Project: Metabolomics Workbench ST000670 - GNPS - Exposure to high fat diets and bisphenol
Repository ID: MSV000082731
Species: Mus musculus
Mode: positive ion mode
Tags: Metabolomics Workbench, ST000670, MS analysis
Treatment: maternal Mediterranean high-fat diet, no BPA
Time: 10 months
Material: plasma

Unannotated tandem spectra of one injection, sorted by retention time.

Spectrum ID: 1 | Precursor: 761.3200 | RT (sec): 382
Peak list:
  124.9998 2
  184.0740 100
  185.0768 36
  186.0781 24
  187.0809 3
  759.1393 4
//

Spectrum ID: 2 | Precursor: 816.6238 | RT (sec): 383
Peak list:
  184.0730 42
  185.0766 4
  186.0777 3
  605.5499 1
  758.5670 100
  760.5759 4
  761.5781 38
  784.5820 1
  806.5670 2
  807.5758 2
  808.5835 77
  809.5900 3
  816.6134 42
//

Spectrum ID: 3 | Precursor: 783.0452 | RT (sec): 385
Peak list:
  86.0977 1
  124.9999 3
  184.0734 100
  185.0760 10
  579.5339 4
  780.0653 1
  781.0610 3
//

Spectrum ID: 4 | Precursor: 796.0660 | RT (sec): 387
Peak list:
  125.0000 1
  184.0731 100
  502.3308 1
  579.5328 36
  580.5363 48
  601.5164 1
  607.5474 1
  649.5165 27
  747.4958 1
  748.4963 2
  778.5565 3
  779.5548 9
  784.5831 13
  785.5855 11
  786.5912 3
  787.5911 3
  790.5703 95
  794.0513 2
//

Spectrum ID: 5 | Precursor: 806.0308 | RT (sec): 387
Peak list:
  124.9998 2
  146.9819 1
  184.0731 100
  185.0760 2
  579.5314 8
  580.5368 11
  601.5172 3
  623.4999 10
  747.4910 14
  784.5827 16
  785.5870 20
  786.5891 9
  790.5669 4
  796.5833 71
  803.9824 3
//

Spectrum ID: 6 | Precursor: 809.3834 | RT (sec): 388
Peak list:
  124.9999 4
  184.0734 100
  185.0760 25
  806.9913 10
  807.5707 5
//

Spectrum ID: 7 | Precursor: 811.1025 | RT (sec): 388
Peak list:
  124.9996 3
  184.0732 100
  185.0759 24
  186.0772 10
  784.5804 1
  808.5829 1
  808.9916 1
  809.5861 28
//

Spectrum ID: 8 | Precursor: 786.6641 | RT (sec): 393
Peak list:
  125.0000 3
  184.0735 100
  185.0764 38
  186.0778 16
  772.5841 4
  784.0713 8
//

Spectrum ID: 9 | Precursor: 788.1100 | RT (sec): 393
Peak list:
  124.9998 4
  184.0732 100
  185.0762 38
  186.0776 25
  187.0805 4
  729.4849 1
  773.5881 1
  785.0669 2
  785.5911 2
  786.5902 55
//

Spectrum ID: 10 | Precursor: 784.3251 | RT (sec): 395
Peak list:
  86.0977 3
  124.9997 7
  184.0727 100
  184.8507 3
  184.8632 3
  184.9596 7
  185.0673 6
  185.1662 3
  496.3368 4
  528.3418 2
  601.5161 5
  742.5403 2
  782.0681 18
//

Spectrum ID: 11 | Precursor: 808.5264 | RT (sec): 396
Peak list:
  86.0976 4
  124.9995 9
  184.0721 100
  184.8585 9
  184.9585 8
  185.0642 7
  185.1663 6
  478.3258 2
  496.3366 7
  552.3408 4
  625.5137 3
  792.5845 2
  805.9913 26
//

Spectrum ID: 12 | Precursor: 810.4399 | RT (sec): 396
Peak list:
  86.0975 2
  124.9996 5
  184.0725 100
  184.9595 4
  185.0752 24
  186.0769 11
  522.3530 2
  807.9967 13
  808.5778 4
//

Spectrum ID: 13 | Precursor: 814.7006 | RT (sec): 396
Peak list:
  124.9995 3
  184.0728 84
  185.0754 18
  186.0769 10
  187.0793 1
  522.3574 2
  631.5145 2
  652.5844 1
  755.5040 2
  809.5852 2
  810.5927 100
//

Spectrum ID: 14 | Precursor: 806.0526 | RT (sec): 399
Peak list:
  125.0004 2
  184.0733 100
  185.0765 5
  623.5012 6
  747.4907 6
  758.5700 1
  759.5606 1
  760.5788 2
  784.5855 15
  785.5868 9
  786.5861 3
  797.5865 57
  803.9815 2
//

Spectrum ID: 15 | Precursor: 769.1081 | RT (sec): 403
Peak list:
  124.9996 2
  184.0737 100
  185.0760 6
  627.5285 2
  628.5319 2
  760.5842 97
  761.5861 20
  767.1208 2
//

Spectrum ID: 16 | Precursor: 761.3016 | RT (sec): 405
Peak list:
  86.0978 4
  125.0001 10
  166.0627 1
  184.0728 100
  184.8509 2
  184.8627 4
  184.9597 7
  185.0750 24
  186.2307 2
  187.1914 1
  496.3394 3
  497.3419 3
  505.3464 1
  578.5192 2
  757.6202 1
  758.1462 2
  759.1505 15
  759.6632 1
//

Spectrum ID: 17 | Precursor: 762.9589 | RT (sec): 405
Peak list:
  86.0978 2
  125.0003 4
  184.0734 100
  185.0764 37
  186.0779 17
  760.1481 6
//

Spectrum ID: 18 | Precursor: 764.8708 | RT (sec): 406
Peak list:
  184.0735 100
  185.0764 44
  186.0777 43
  187.0806 9
  579.5335 12
  762.1542 4
//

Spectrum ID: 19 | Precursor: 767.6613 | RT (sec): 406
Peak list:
  184.0730 20
  185.0760 5
  186.0771 5
  187.0807 1
  579.5308 2
  625.5177 4
  626.5218 51
  627.5291 1
  758.5646 4
  760.5836 3
  764.5957 100
  765.5969 1
//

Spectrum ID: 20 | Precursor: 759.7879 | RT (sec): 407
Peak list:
  86.0980 2
  125.0002 5
  184.0737 100
  184.8518 1
  184.9611 4
  185.0748 3
  496.3395 3
  504.3453 1
  577.5190 1
  758.1490 10
//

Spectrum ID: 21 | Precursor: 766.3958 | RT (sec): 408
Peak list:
  124.9995 6
  184.0733 100
  185.0760 24
  186.0770 4
  339.2884 2
  496.3429 1
  497.3457 2
  577.5272 1
  578.5206 2
  580.5422 1
  581.5397 2
  623.5246 1
  625.5169 49
  761.5856 43
  762.5869 16
//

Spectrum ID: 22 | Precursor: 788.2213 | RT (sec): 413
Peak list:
  86.0977 1
  124.9999 4
  184.0735 100
  185.0764 26
  186.0777 7
  785.0803 1
  786.0796 4
  786.5994 4
//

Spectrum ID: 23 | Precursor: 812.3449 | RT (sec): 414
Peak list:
  86.0974 2
  124.9999 4
  184.0732 100
  185.0760 32
  186.0775 12
  810.0027 9
  810.5977 4
//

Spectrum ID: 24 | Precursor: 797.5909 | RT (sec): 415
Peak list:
  184.0729 22
  185.0767 5
  186.0770 4
  187.0796 1
  608.5655 3
  625.5125 2
  749.5045 4
  786.5985 31
  787.6036 9
  788.6069 2
  789.6122 5
  790.6102 100
//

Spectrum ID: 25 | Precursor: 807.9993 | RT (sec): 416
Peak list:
  146.9812 1
  184.0728 65
  185.0755 5
  603.5338 3
  625.5157 10
  749.5056 14
  786.5981 84
  787.6022 100
  788.6046 34
  789.6091 3
  790.6102 2
  797.6077 7
//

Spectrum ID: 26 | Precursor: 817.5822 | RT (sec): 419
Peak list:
  184.0725 6
  185.0759 2
  186.0763 2
  502.3272 12
  506.3593 17
  507.3652 2
  526.3270 11
  603.5311 4
  617.5875 1
  627.5277 4
  634.5430 2
  675.4362 4
  675.9379 2
  786.6003 1
  787.5957 1
  789.4758 2
  810.6003 3
  817.5759 100
//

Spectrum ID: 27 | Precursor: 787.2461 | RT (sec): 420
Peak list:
  86.0979 4
  125.0004 9
  184.0733 100
  184.8509 2
  184.8649 3
  184.9604 6
  185.0755 23
  186.0923 2
  502.3285 1
  524.3701 3
  525.3738 2
  604.5344 1
  784.0790 3
  785.0806 12
  785.6660 1
//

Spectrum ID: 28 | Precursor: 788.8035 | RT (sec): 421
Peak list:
  86.0977 2
  125.0001 5
  184.0733 100
  184.9607 1
  185.0762 43
  186.0779 21
  525.3732 1
  526.3762 1
  786.0809 11
//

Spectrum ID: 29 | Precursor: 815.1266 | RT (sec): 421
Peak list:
  124.9999 3
  184.0730 100
  185.0763 29
  186.0775 15
  187.0800 1
  788.6050 47
//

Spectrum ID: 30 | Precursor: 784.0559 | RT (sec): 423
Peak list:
  125.0000 2
  184.0731 100
  185.0761 5
  186.0786 1
  364.2604 4
  387.2884 11
  609.5226 4
  628.5323 1
  750.5430 27
  782.0674 3
//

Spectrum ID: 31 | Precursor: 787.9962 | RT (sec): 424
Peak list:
  86.0978 3
  125.0002 7
  184.0734 100
  184.8511 1
  184.9610 4
  185.0760 30
  186.0776 3
  524.3702 1
  525.3738 2
  604.5366 1
  785.0815 9
  786.0823 1
//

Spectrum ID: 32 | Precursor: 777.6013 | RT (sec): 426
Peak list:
  124.9996 1
  184.0725 22
  185.0767 6
  186.0771 3
  385.2741 1
  386.2821 1
  387.2890 16
  388.2926 12
  390.2762 8
  391.2792 4
  392.2962 1
  510.2948 1
  511.3018 1
  635.5420 3
  636.5452 6
  768.5729 1
  775.5936 1
  777.6052 100
//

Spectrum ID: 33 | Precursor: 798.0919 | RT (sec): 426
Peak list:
  124.9999 3
  184.0730 100
  185.0763 11
  186.0784 2
  387.2888 3
  388.2935 3
  390.2754 2
  625.5155 1
  636.5380 2
  657.5756 2
  749.5087 2
  750.5132 2
  776.6060 2
  777.5654 17
  777.6046 27
  786.6008 16
  787.6008 12
  788.6080 2
//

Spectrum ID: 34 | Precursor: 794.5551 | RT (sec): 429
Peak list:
  184.0733 100
  653.5496 35
  774.5983 69
  786.5985 2
  792.0647 3
//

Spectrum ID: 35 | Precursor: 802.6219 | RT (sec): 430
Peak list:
  184.0732 29
  185.0754 4
  186.0768 1
  640.6102 1
  794.0676 1
  796.6184 54
  802.6211 100
//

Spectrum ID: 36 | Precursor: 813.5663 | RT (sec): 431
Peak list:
  86.0978 2
  125.0000 5
  184.0734 100
  184.9609 4
  185.0763 25
  524.3702 2
  525.3740 2
  811.0145 13
//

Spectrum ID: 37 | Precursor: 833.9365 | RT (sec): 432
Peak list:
  184.0730 45
  185.0761 4
  629.5519 1
  651.5341 8
  774.5103 2
  775.5249 9
  812.6133 14
  813.6149 14
  814.6216 3
  824.6120 1
  825.6176 100
//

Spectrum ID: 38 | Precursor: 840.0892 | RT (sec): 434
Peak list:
  124.9995 3
  184.0728 100
  185.0758 24
  186.0770 11
  825.6073 2
  837.6193 3
//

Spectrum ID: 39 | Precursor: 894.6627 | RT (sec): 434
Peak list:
  184.0727 20
  185.0762 2
  186.0777 2
  836.6131 100
  838.6183 2
  839.6271 48
  840.6309 32
  894.6658 20
//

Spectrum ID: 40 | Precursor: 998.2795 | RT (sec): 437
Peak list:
  184.0733 15
  223.0621 1
  285.0103 1
  297.0825 1
  299.0612 4
  355.0693 13
  359.0274 4
  371.1003 15
  373.0803 1
  429.0877 11
  445.1190 10
  503.1060 6
  519.1375 2
  859.8666 1
  862.6287 100
  963.2478 9
  998.2846 77
//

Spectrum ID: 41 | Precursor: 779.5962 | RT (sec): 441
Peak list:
  184.0736 4
  361.2734 1
  362.2762 1
  387.2886 2
  388.2922 2
  637.5534 6
  638.5582 100
  772.6206 16
//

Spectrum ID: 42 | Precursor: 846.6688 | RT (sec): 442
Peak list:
  184.0733 18
  788.6152 100
  801.6198 23
  846.6626 26
//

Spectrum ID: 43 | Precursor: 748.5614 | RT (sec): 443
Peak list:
  184.0737 17
  185.0757 4
  261.2189 2
  263.2373 4
  319.2640 2
  335.2587 5
  337.2729 100
  339.2903 9
  354.2796 3
  363.2905 2
  515.4066 6
  532.4849 3
  599.4352 2
  599.5015 95
  606.5538 4
  607.5446 77
  617.5134 64
  634.5370 64
//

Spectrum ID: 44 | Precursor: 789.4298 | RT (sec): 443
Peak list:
  86.0977 3
  125.0000 6
  184.0732 100
  184.8508 3
  184.8649 2
  184.9606 5
  185.0756 28
  524.3693 2
  525.3726 3
  606.5519 2
  787.0898 16
  787.6061 3
  789.4247 1
//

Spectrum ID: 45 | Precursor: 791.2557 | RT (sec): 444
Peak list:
  124.9998 3
  184.0737 100
  185.0767 29
  186.0778 14
  789.0898 2
  789.6177 11
//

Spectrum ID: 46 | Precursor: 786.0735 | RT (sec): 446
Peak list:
  124.9995 2
  184.0733 100
  185.0757 3
  613.5547 7
  754.5731 2
  767.6456 2
  768.6439 1
  784.0899 2
//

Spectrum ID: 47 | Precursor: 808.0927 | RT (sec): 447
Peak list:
  124.9998 2
  184.0731 92
  185.0764 14
  186.0775 5
  504.3436 5
  505.3463 2
  506.3595 4
  507.3617 2
  624.5654 2
  625.5184 3
  667.5637 2
  748.5644 2
  749.5129 5
  749.5648 2
  788.6135 4
  789.6213 2
  790.6206 100
  808.0897 2
//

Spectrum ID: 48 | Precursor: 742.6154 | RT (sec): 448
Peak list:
  184.0726 26
  306.2757 1
  579.5359 1
  589.5546 91
  601.5192 3
  730.5712 29
  742.6091 100
//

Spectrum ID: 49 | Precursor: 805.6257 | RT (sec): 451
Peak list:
  184.0727 50
  185.0757 3
  361.2758 3
  362.2765 3
  388.2918 4
  389.2935 3
  393.2965 2
  444.3217 3
  445.3279 2
  597.4823 2
  622.4789 2
  639.5702 79
  664.5756 5
  746.4767 3
  780.5838 100
  788.6145 3
  800.6732 3
  803.0781 2
//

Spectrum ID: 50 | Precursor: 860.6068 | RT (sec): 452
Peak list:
  184.0735 2
  655.5659 1
  677.5460 11
  801.5389 12
  850.6331 13
  860.6135 100
//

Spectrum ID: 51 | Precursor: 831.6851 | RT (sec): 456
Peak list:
  184.0729 22
  185.0764 1
  294.3152 1
  307.2975 1
  387.2895 12
  392.2931 5
  465.3468 1
  510.2980 1
  637.5556 4
  648.5065 1
  690.5894 1
  760.5640 1
  772.4998 1
  773.6450 4
  778.5728 21
  824.6138 1
  829.0275 1
  831.6915 100
//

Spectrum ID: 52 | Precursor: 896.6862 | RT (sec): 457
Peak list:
  184.0733 17
  838.6296 100
  896.6812 19
//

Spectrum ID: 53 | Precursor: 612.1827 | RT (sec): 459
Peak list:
  299.0616 6
  311.2587 11
  312.2610 7
  313.2736 50
  314.2768 30
  315.2807 11
  337.2739 43
  338.2767 26
  339.2856 26
  340.2919 9
  355.0707 15
  356.0692 9
  357.0675 25
  575.5033 67
  576.5073 32
  577.5098 69
  610.5388 18
  612.1820 100
//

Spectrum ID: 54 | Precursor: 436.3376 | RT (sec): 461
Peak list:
  57.0719 7
  71.0872 9
  85.0997 2
  113.1328 3
  149.0234 100
  167.0314 17
  279.1587 12
  293.1711 3
  391.2592 4
  391.2844 45
  436.3398 79
//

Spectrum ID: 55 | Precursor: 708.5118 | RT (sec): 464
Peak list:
  339.2895 8
  361.2755 2
  439.2075 2
  495.2643 10
  551.3304 17
  567.5591 6
  601.5202 8
  607.3922 23
  619.5395 1
  625.5172 5
  643.5307 6
  660.5551 8
  663.4512 62
  667.2285 3
  685.4343 64
  685.5431 2
  685.5692 2
  708.5131 100
//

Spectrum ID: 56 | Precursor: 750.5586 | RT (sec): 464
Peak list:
  88.1123 11
  184.0736 5
  185.0755 2
  369.3521 2
  495.2698 2
  551.3364 2
  579.5350 1
  580.5413 8
  607.3989 4
  609.5627 1
  663.4510 6
  667.2415 1
  685.4478 1
  708.5089 6
  721.5061 100
  721.5986 2
  748.2011 2
  750.5568 74
//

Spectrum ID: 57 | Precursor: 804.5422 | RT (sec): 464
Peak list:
  184.0736 35
  185.0773 3
  322.3477 2
  335.3309 3
  385.2738 77
  420.3234 44
  508.2838 5
  621.4870 2
  622.6142 7
  640.6226 8
  642.6277 4
  663.5720 22
  761.5425 2
  786.5779 3
  802.5662 2
  802.6308 100
//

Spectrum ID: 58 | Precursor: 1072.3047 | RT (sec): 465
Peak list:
  184.0729 11
  385.2764 2
  420.3219 1
  503.1076 1
  603.5339 1
  625.5150 5
  749.5138 7
  804.5879 10
  804.6432 2
  805.9742 1
  808.5818 100
  808.6963 1
  809.6277 2
  1072.3073 8
//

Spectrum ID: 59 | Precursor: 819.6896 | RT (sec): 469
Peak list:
  124.9992 2
  184.0734 81
  185.0757 2
  586.5911 2
  604.5898 2
  612.6063 2
  630.6183 2
  636.6226 2
  732.5764 1
  760.6155 7
  761.5845 8
  766.5537 1
  769.6541 5
  787.6653 62
  819.6848 100
//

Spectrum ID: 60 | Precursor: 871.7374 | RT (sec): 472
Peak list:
  184.0734 23
  790.6276 7
  811.6635 1
  812.5661 4
  813.6825 100
  832.6592 1
  848.6508 38
  871.7339 12
//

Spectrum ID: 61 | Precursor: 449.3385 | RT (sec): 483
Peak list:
  59.0627 77
  163.1311 2
  165.0900 10
  177.0906 4
  191.1113 5
  201.1226 7
  205.1226 7
  219.1375 5
  233.1542 5
  247.1647 5
  261.1856 4
  289.2139 5
  303.2309 11
  429.2457 5
  429.3129 11
  429.3730 100
  429.4067 3
  449.3366 32
//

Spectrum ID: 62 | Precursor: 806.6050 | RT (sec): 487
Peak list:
  184.0735 30
  335.3289 1
  387.2902 16
  420.3230 8
  510.3008 1
  623.4987 1
  665.5852 5
  747.4919 1
  763.5660 1
  783.6727 2
  788.5970 1
  801.6791 42
  804.0020 1
  806.5953 100
//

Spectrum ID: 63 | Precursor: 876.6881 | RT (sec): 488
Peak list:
  184.0731 18
  651.6481 1
  665.5732 1
  668.6562 1
  679.6076 1
  686.6544 1
  789.5808 3
  789.6258 1
  790.6306 3
  806.6110 1
  818.6473 2
  820.6613 17
  848.5402 1
  848.5723 1
  848.6498 39
  876.6843 100
//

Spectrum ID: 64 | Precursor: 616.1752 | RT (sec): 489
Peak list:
  171.0056 2
  189.0147 1
  301.1409 5
  365.3112 4
  383.3289 35
  413.2645 100
  471.3048 2
  498.1614 1
  557.1450 3
  557.1601 9
  616.1782 67
//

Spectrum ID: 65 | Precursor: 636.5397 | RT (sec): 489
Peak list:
  251.2531 3
  262.2518 30
  263.2555 25
  264.2674 7
  265.2716 3
  280.2635 5
  281.2701 5
  339.2883 5
  557.1566 4
  585.5734 10
  603.5271 6
  603.5894 100
  616.1729 9
  618.6142 12
  619.5287 3
  621.5347 6
  621.6025 25
  636.5344 12
//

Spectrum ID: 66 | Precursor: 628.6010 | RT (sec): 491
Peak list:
  107.0511 3
  121.0652 2
  149.0594 42
  163.1113 18
  167.0705 11
  205.1244 5
  219.1730 10
  219.1895 3
  262.2527 17
  264.2695 10
  419.3520 100
  475.4142 92
  531.4727 4
  531.4939 3
  548.5032 43
  598.5917 2
  610.5923 7
  628.6020 85
//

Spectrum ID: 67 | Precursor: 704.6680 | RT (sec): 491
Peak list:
  59.0628 10
  184.0714 2
  262.2529 3
  264.2643 2
  327.2856 1
  369.3456 2
  407.2534 2
  419.3516 1
  475.4085 1
  548.5132 2
  563.5818 3
  579.5345 100
  628.6040 11
  676.6597 2
  677.4872 1
  677.5095 1
  694.5430 22
  704.6641 54
//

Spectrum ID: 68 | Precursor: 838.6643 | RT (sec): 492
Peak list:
  184.0728 45
  633.5786 3
  655.5624 7
  670.6211 8
  779.5542 16
  811.6013 100
//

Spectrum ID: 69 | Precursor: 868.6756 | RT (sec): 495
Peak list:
  184.0730 17
  810.6010 3
  842.6615 36
  865.9010 1
  868.6772 100
//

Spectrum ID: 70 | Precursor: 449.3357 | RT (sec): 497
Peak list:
  59.0627 100
  138.9819 1
  149.0235 11
  149.0600 1
  167.0337 1
  191.0729 1
  209.0826 2
  391.2734 6
  391.2956 12
  419.2394 2
  422.4967 2
  449.3365 29
//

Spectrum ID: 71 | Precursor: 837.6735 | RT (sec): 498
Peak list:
  184.0730 1
  654.6148 6
  666.6423 1
  669.5396 1
  688.6204 11
  696.6353 2
  778.6092 14
  837.6797 100
//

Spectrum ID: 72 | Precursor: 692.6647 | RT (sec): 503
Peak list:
  59.0622 11
  250.2530 4
  262.2529 7
  264.2680 2
  339.2905 3
  340.2923 3
  341.2957 2
  369.3487 2
  392.3242 2
  393.3298 2
  598.5871 4
  616.6010 34
  634.5087 3
  634.6094 7
  657.5734 6
  674.6400 4
  675.5790 5
  692.6637 100
//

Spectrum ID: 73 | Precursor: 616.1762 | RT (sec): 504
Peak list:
  149.0226 7
  250.2574 2
  262.2522 5
  279.1558 2
  280.2656 1
  313.2710 2
  314.2764 2
  315.2785 2
  327.2910 1
  328.2910 2
  342.3026 2
  391.2850 12
  436.2808 1
  436.3425 9
  557.1605 13
  580.5323 3
  581.5410 3
  616.1766 100
//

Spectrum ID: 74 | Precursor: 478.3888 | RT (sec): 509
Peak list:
  88.0768 3
  88.1130 100
  89.9509 1
  189.0111 2
  301.1389 5
  339.2175 1
  413.2657 87
  461.2812 2
  478.3865 38
//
